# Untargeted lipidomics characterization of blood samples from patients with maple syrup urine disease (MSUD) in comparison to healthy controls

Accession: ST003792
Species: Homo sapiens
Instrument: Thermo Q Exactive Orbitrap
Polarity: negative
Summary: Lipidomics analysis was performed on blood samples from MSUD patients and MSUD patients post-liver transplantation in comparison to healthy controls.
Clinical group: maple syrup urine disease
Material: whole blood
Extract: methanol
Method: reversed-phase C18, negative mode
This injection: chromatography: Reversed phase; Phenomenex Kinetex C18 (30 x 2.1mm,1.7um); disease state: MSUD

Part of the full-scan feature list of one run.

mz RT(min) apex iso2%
602.3463 2.03 1.6e6 7
578.3462 2.04 1.0e7 7
524.2779 2.04 1.4e6 6
504.3093 2.04 3.9e5 -
165.0397 2.05 2.2e5 -
500.2782 2.07 4.2e6 5
417.2105 2.07 4.0e5 4
476.2781 2.07 2.8e6 4
301.2172 2.10 6.3e6 2
458.3488 2.10 7.3e5 5
664.4197 2.10 2.2e5 -
227.2011 2.11 1.5e7 1
1093.6131 2.12 3.4e5 25
277.2170 2.13 9.4e6 2
526.2935 2.13 7.9e5 5
604.3619 2.15 9.3e5 6
299.2590 2.16 4.5e5 -
554.3459 2.16 4.8e7 6
480.3091 2.16 2.3e6 5
1049.6784 2.16 1.3e6 17
540.3306 2.16 9.5e5 6
636.3495 2.16 5.9e5 -
281.2483 2.18 2.5e6 2
484.3641 2.18 9.7e5 -
502.2939 2.18 4.9e5 -
1019.6319 2.18 2.8e5 -
524.2990 2.19 8.5e6 -
599.3200 2.19 9.8e5 7
640.3466 2.19 2.5e5 -
654.3623 2.20 4.0e5 -
473.2824 2.20 2.7e5 -
253.2169 2.21 1.9e7 1
452.2781 2.21 1.1e7 4
622.3360 2.21 4.4e5 8
335.2203 2.21 2.3e5 -
327.2328 2.22 5.5e6 3
467.3739 2.22 3.8e5 -
580.3618 2.22 6.4e6 6
506.3244 2.22 2.8e5 -
537.4158 2.23 3.0e5 7
407.3165 2.26 7.1e5 -
478.2937 2.26 6.9e6 4
650.3675 2.26 4.2e5 -
528.3092 2.28 1.1e6 6
540.3670 2.28 1.1e6 7
445.3322 2.28 4.3e5 -
538.3512 2.28 3.7e5 -
457.3170 2.28 2.7e5 7
303.2327 2.28 3.1e7 2
241.2169 2.28 2.3e6 1
385.2360 2.28 3.5e5 -
568.3618 2.29 6.3e5 8
606.3777 2.29 2.5e5 -
740.4722 2.30 3.6e5 -
279.2326 2.31 1.5e8 2
436.2830 2.31 6.2e6 -
559.4728 2.31 2.1e6 -
361.2359 2.31 1.8e6 -
581.4551 2.31 6.3e5 -
209.4918 2.31 6.2e5 -
609.5280 2.31 5.8e5 -
223.0278 2.31 5.4e5 -
239.0592 2.31 5.1e5 -
438.3004 2.31 4.3e5 -
585.4375 2.31 3.9e5 -
489.2772 2.31 2.6e5 -
578.3465 2.31 2.5e5 56
566.3825 2.33 5.8e5 9
539.4315 2.33 3.3e5 -
591.4631 2.33 2.9e5 -
332.1738 2.33 2.6e5 -
665.3554 2.34 2.5e5 13
900.5239 2.34 2.4e5 -
898.5086 2.34 2.3e5 -
329.2486 2.36 3.8e6 3
462.2991 2.36 2.4e6 -
267.2329 2.36 1.6e6 -
486.3799 2.36 7.2e5 -
341.2697 2.36 3.5e5 -
561.3795 2.37 7.6e5 -
708.4457 2.37 2.8e5 -
890.5033 2.38 2.4e5 -
582.3774 2.39 2.5e7 6
508.3402 2.39 1.1e6 -
305.1972 2.39 6.7e5 -
568.3615 2.39 4.4e5 -
413.2908 2.39 3.8e5 -
365.2184 2.39 2.7e5 -
664.3806 2.39 2.6e5 -
305.2484 2.41 5.4e6 -
874.5083 2.41 1.4e6 22
561.4370 2.41 6.4e5 -
447.3478 2.41 4.5e5 -
255.2325 2.42 3.7e8 1
511.4727 2.42 7.9e6 -
480.3093 2.42 7.2e6 4
337.2359 2.42 3.3e6 -
533.4548 2.42 1.9e6 -
585.5281 2.42 1.8e6 8
270.1703 2.42 1.1e6 -
